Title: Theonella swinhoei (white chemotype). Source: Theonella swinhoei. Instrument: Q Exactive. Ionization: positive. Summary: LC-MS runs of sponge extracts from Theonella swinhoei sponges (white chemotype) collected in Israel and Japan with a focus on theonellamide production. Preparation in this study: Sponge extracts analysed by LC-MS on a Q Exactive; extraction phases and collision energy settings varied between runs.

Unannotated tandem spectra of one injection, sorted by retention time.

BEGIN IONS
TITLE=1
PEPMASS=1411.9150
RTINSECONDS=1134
108.9817 1
109.1022 1
123.0805 1
125.0962 1
191.1449 1
223.1686 2
361.1790 1
495.3301 2
548.5782 1
717.4541 7
718.4682 2
772.5955 1
1127.6801 5
1189.7844 2
1411.9166 100
END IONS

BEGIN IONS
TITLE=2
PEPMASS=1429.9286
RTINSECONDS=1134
223.1683 2
273.0758 2
363.0561 2
495.3335 6
516.5226 2
674.4717 3
709.4546 8
717.4584 9
718.4586 2
735.4636 2
745.4820 2
1005.7310 2
1145.7091 3
1203.7301 2
1204.7362 3
1367.9192 3
1368.9293 2
1429.9309 100
END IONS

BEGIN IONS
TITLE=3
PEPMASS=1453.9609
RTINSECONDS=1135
123.0797 5
223.1690 9
277.2796 6
305.2147 5
389.7318 5
405.6872 5
666.2090 5
682.8198 5
686.3823 5
717.4481 8
718.4578 10
759.5025 9
760.5008 7
804.9111 6
846.1994 6
1014.1910 6
1107.5254 7
1453.9662 100
END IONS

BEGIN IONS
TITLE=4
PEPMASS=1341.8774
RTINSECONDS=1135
396.8719 3
515.9973 3
1057.6392 4
1105.8245 4
1127.5154 4
1151.6600 4
1341.8716 100
END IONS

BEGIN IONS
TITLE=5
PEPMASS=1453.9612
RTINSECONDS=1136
140.9747 1
612.8896 1
668.9085 1
716.1370 1
717.4536 4
759.5092 2
760.4973 1
911.7036 1
1127.6842 1
1169.7311 2
1453.9656 100
END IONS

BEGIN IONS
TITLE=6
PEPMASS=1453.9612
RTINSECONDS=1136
233.1897 1
334.2030 1
343.4133 1
495.3286 2
537.3787 2
717.4610 6
718.4592 3
759.4969 6
1401.3611 2
1453.9667 100
END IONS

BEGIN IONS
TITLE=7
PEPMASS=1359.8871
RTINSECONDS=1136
136.8663 2
166.8189 2
249.8126 2
310.7523 2
691.4402 11
966.7950 2
1359.8862 100
END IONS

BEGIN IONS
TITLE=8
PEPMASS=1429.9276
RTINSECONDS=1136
223.1688 5
495.3303 15
513.3332 5
673.4698 6
709.4534 33
710.4555 15
717.4587 9
718.4589 14
735.4764 5
736.4675 7
745.4873 24
746.4857 7
827.8783 4
868.7874 4
871.5038 5
1204.7458 5
1368.9314 20
1429.9332 100
END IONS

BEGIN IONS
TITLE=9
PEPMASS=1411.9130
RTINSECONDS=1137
152.0490 2
183.1612 2
206.7834 3
223.1699 3
288.7133 3
604.9327 3
717.4512 12
718.4561 4
1156.0924 3
1187.5752 3
1411.9169 100
END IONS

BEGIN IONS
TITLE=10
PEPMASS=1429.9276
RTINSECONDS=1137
495.3297 3
673.4666 3
709.4532 1
717.4509 5
718.4610 1
735.4694 3
736.4716 1
753.8074 1
896.5916 1
958.5993 1
1145.6936 3
1203.7408 3
1204.7391 2
1367.9286 3
1368.9354 4
1427.9440 6
1429.9307 100
END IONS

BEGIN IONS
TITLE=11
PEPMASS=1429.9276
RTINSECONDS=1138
495.3291 5
673.4684 6
674.4766 2
709.4493 9
717.4501 8
718.4658 2
735.4672 6
736.4755 1
745.4911 5
957.6042 1
1142.7463 1
1145.7179 2
1203.7384 2
1204.7502 2
1367.9352 3
1368.9349 6
1369.9349 2
1429.9307 100
END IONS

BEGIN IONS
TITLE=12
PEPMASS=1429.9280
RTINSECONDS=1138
223.1702 13
408.9022 10
495.3295 12
513.3431 13
709.4477 100
710.4569 47
745.4923 44
746.4904 17
805.9792 12
941.6084 16
1088.0090 12
END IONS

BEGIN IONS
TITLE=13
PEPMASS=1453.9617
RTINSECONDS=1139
166.8031 4
223.1693 8
263.2015 5
265.1366 5
296.0255 5
366.1470 4
804.3986 5
829.7274 5
886.3096 5
1079.4097 5
1453.9657 100
END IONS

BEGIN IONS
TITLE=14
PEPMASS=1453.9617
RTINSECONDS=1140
428.2961 1
537.3801 1
595.0674 1
617.8529 1
717.4572 5
742.4822 1
759.5083 2
971.2218 1
1086.1046 1
1453.9641 100
END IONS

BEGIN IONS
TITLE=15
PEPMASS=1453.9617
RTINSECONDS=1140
215.1614 1
520.1368 1
717.4500 3
718.4501 2
759.5069 3
760.5057 3
860.3718 2
981.9009 2
1127.6830 2
1138.5115 1
1453.9652 100
END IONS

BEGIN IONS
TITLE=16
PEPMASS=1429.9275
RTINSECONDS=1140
206.1430 5
304.2685 5
304.3273 5
325.1348 6
340.2596 6
495.3319 21
515.3332 5
709.4485 54
710.4548 19
717.4527 11
735.4713 9
736.4730 9
745.4833 21
1181.8035 8
1204.7345 7
1429.9229 100
END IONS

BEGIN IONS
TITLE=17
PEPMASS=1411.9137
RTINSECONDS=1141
495.7074 3
512.9032 3
683.7966 3
717.4537 6
718.4518 3
1411.9174 100
END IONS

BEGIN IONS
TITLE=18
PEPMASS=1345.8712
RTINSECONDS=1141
184.8986 1
256.1122 1
442.6791 1
677.4225 5
705.5870 1
788.7795 2
1075.6581 2
1220.9014 1
1345.8704 100
END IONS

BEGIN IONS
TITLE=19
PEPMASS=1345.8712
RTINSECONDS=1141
115.0678 1
128.8787 1
228.8463 1
591.0269 2
677.4226 5
691.4291 2
1345.8704 100
END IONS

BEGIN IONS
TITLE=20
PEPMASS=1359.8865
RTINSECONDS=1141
227.9578 5
345.7217 6
374.7610 6
495.0204 6
613.2377 7
655.9406 7
1359.8805 100
END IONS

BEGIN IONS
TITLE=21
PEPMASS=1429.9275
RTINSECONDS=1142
262.2446 1
274.8566 2
397.0313 2
495.3305 4
709.4529 3
717.4576 4
735.4689 4
1203.7424 7
1367.9376 3
1368.9193 3
1427.9552 3
1429.9315 100
END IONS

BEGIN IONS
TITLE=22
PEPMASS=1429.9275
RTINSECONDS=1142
139.0479 2
187.0697 2
495.3273 4
641.3599 2
674.4690 2
709.4514 11
717.4540 3
718.4519 2
735.4713 3
736.4756 2
824.0245 2
1014.0771 2
1174.2347 2
1369.9343 3
1429.9315 100
END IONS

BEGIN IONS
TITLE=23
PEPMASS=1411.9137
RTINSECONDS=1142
109.0776 2
223.1689 3
488.0170 2
589.0995 2
619.3541 2
679.3353 3
718.4607 3
1107.5786 2
1127.6812 3
1411.9170 100
END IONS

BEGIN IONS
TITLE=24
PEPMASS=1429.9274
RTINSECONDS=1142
492.4404 17
709.4451 100
710.4517 26
745.4822 55
893.2310 20
941.5839 22
1091.0848 18
1160.0291 21
1313.5063 22
END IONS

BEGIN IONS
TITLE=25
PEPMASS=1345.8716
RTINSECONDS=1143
106.0178 7
138.9799 5
249.8931 7
551.1311 5
1345.8683 100
END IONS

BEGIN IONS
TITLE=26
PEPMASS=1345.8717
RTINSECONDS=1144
272.0982 1
327.2142 2
348.0303 2
393.9463 2
495.3354 2
534.2440 2
691.4402 6
800.6771 2
853.7266 1
1062.6610 2
1076.6473 2
1110.0208 2
1205.3544 1
1345.8701 100
END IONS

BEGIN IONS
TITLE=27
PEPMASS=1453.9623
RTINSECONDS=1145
195.1180 1
304.1559 1
707.7299 1
717.4509 3
759.5010 2
760.5065 2
770.3385 1
1388.8695 1
1453.9651 100
END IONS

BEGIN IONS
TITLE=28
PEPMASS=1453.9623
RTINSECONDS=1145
246.0899 2
291.9585 2
717.4612 4
752.9790 2
759.5017 6
806.3690 2
1128.6884 2
1231.8822 2
1386.6809 2
1422.9639 2
1453.9653 100
END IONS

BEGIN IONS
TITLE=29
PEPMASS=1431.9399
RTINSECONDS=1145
197.1333 2
378.3564 2
709.4430 5
751.4293 3
768.7390 2
1226.6720 3
1429.9359 17
1431.9388 100
END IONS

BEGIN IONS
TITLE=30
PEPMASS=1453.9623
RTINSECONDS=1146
155.9285 7
165.1831 6
514.5577 7
524.6225 7
717.4512 8
718.4570 8
775.7286 8
843.7484 8
980.4129 9
1127.7012 7
1453.9659 100
END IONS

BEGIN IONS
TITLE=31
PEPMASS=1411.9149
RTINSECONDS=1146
124.9793 1
146.9336 1
153.8363 2
198.8938 1
495.3309 2
503.1612 2
528.2416 2
580.5139 2
662.3277 2
717.4581 11
1128.6927 2
1317.5083 2
1406.6943 2
1409.8967 6
1411.9171 100
END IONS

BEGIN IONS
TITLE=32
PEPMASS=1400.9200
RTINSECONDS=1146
283.2601 1
372.9637 1
495.3300 2
538.9677 1
631.4146 1
717.4542 2
1006.1862 1
1115.6880 1
1189.8003 2
1398.9175 15
1400.9216 100
END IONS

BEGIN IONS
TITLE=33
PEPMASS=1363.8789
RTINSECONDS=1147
112.9290 2
302.9580 2
574.5712 2
651.4096 14
701.7307 2
716.4106 2
735.4662 19
736.4695 3
804.4417 2
840.1413 2
1158.6591 2
1207.8130 4
1303.4817 2
1343.0381 2
1363.8834 100
END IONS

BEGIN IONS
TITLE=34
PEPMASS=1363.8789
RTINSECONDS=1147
106.9294 2
110.0958 2
110.1430 2
117.8967 2
190.2030 2
495.3381 2
513.3418 4
651.4028 16
652.4143 4
735.4636 25
736.4693 10
1208.8065 3
1327.0375 2
1363.8826 100
END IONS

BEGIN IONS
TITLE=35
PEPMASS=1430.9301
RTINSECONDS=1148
189.7943 5
678.2505 6
717.4534 7
745.4882 6
1026.5579 7
1428.9193 12
1430.9337 100
END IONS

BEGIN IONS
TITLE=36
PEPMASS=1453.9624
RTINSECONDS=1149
106.0451 2
127.1401 2
180.8791 2
191.1617 2
223.1686 2
269.7031 2
274.1464 2
279.8385 2
295.8883 2
718.4649 3
759.5024 3
808.6839 2
1096.0208 2
1170.7280 2
1439.9883 2
1453.9645 100
END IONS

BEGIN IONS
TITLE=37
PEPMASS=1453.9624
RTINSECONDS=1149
390.2309 3
485.0835 3
525.9672 2
528.8890 3
587.1094 3
717.4552 4
796.8581 3
1453.9651 100
END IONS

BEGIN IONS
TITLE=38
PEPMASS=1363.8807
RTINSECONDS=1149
169.2051 4
343.8107 4
436.9706 5
437.2532 5
442.3181 4
472.0580 4
500.2387 4
513.3415 6
651.4056 32
652.4169 24
653.4153 5
735.4609 43
736.4664 34
737.4821 6
891.3641 5
895.5665 6
1209.8324 6
1363.8812 100
END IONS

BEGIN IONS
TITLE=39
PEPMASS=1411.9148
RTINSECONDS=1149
103.9343 4
262.2493 4
538.8525 4
643.3264 5
717.4491 7
1411.9160 100
END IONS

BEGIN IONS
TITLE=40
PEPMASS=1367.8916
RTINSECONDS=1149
211.2203 3
828.1989 4
874.5603 4
1365.8970 27
1367.8943 100
END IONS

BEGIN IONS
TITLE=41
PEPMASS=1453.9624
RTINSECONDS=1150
199.0988 11
381.0988 15
517.6849 13
605.9698 13
608.8436 15
674.1744 14
736.4257 15
833.3630 16
907.5143 13
964.8880 12
1106.9912 14
1238.9845 17
1250.7754 13
1262.8224 16
1453.9551 100
END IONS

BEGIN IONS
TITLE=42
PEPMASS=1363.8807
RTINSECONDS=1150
107.0285 1
117.8494 1
165.8221 2
223.1697 2
273.1591 1
310.3674 1
369.7472 2
513.3398 2
651.4067 10
652.4132 5
735.4617 18
736.4677 11
873.5338 2
1033.6204 2
1207.8124 2
1363.8826 100
END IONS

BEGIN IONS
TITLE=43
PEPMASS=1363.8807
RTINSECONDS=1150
223.1690 3
239.9676 2
263.2014 3
325.8398 2
495.3314 3
513.3436 4
651.4083 18
652.4113 3
659.5680 2
682.7862 2
735.4637 30
736.4675 17
1207.8027 4
1363.8837 100
END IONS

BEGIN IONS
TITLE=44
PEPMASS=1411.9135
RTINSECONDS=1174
100.0798 5
102.9323 6
103.0222 6
147.1361 6
364.1596 7
511.1190 6
717.4546 12
718.4615 13
1411.9115 100
END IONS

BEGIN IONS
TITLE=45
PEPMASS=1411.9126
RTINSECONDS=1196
123.0808 5
196.7644 4
223.1693 6
224.1715 5
355.1924 4
395.0170 4
415.2806 4
527.9183 4
717.4635 6
765.7739 4
795.4317 5
847.3817 5
1054.4061 5
1411.9142 100
END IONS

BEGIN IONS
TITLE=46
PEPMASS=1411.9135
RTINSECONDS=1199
224.2195 5
225.7981 5
308.8299 6
618.2749 5
705.5540 5
717.4467 6
742.0396 5
1019.6384 6
1031.4343 6
1205.8059 6
1340.3699 7
1411.9166 100
END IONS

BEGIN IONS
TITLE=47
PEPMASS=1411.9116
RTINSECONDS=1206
213.9275 3
257.7411 3
275.3155 3
354.3048 3
380.9005 4
495.3307 6
496.3332 5
717.4567 29
718.4596 19
748.5123 4
961.5377 4
1127.7025 5
1128.6958 14
1129.7152 6
1411.9216 100
END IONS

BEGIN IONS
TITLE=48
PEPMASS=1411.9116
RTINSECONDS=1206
128.8721 26
140.9421 27
222.0017 31
265.8984 29
321.2046 24
373.9650 32
718.4720 100
719.4670 41
1012.1133 33
1073.7301 31
1135.9623 35
END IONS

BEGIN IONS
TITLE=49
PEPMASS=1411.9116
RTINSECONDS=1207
101.1040 64
198.7659 57
220.8012 68
351.2994 67
456.1211 70
466.1021 64
604.7851 70
718.4597 100
END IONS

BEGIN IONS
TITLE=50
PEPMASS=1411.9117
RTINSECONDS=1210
127.0615 19
225.2085 20
355.7502 21
426.3358 22
487.1214 24
496.3352 23
717.4570 34
718.4567 100
719.4560 31
940.5816 39
1129.6980 39
END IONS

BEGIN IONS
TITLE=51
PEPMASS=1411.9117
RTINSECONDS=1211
135.1367 67
155.8493 68
472.4890 100
718.4460 98
748.5553 95
787.8087 89
862.9356 86
END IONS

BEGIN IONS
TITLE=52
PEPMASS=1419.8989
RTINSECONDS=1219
110.0785 3
154.9015 3
223.1680 3
331.2690 3
453.7980 3
678.4348 3
725.4695 3
1419.9049 100
END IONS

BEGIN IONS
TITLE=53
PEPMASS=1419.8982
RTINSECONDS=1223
154.8174 1
491.7215 1
684.9838 1
779.6096 1
947.5724 1
1197.7679 1
1419.9061 100
END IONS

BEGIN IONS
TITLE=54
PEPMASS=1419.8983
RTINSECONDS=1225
214.2589 2
622.1536 2
660.6928 2
725.4380 2
825.0815 2
925.7452 2
955.6207 2
1419.9086 100
END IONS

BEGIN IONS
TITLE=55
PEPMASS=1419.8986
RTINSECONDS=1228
104.0392 3
252.8549 3
523.7529 3
616.8049 3
1419.9073 100
END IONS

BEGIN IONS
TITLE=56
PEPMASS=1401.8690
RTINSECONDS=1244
103.9876 5
411.4942 6
487.6854 6
1401.8820 100
END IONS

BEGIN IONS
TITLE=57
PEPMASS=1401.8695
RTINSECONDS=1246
276.9574 3
277.0360 3
597.5173 3
1118.6221 3
1181.3180 3
1239.9392 3
1401.8756 100
END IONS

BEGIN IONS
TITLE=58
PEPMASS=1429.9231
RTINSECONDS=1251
244.0089 3
244.8237 3
391.4757 4
610.0912 3
735.4607 18
1376.1757 4
1429.9294 100
END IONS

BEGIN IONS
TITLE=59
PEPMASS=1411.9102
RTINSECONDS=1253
155.1064 1
210.1065 1
223.1694 2
285.7207 1
444.1849 1
495.3319 3
534.5803 1
694.8033 1
717.4474 8
718.4570 2
1127.6918 2
1128.6840 1
1411.9191 100
END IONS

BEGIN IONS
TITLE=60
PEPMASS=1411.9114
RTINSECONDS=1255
136.0546 4
176.7924 5
495.3324 21
496.3264 4
591.6674 5
717.4582 32
718.4605 25
719.4747 19
745.5032 5
935.4448 5
1085.6713 5
1128.6857 17
1129.6985 19
1130.7114 7
1411.9250 100
END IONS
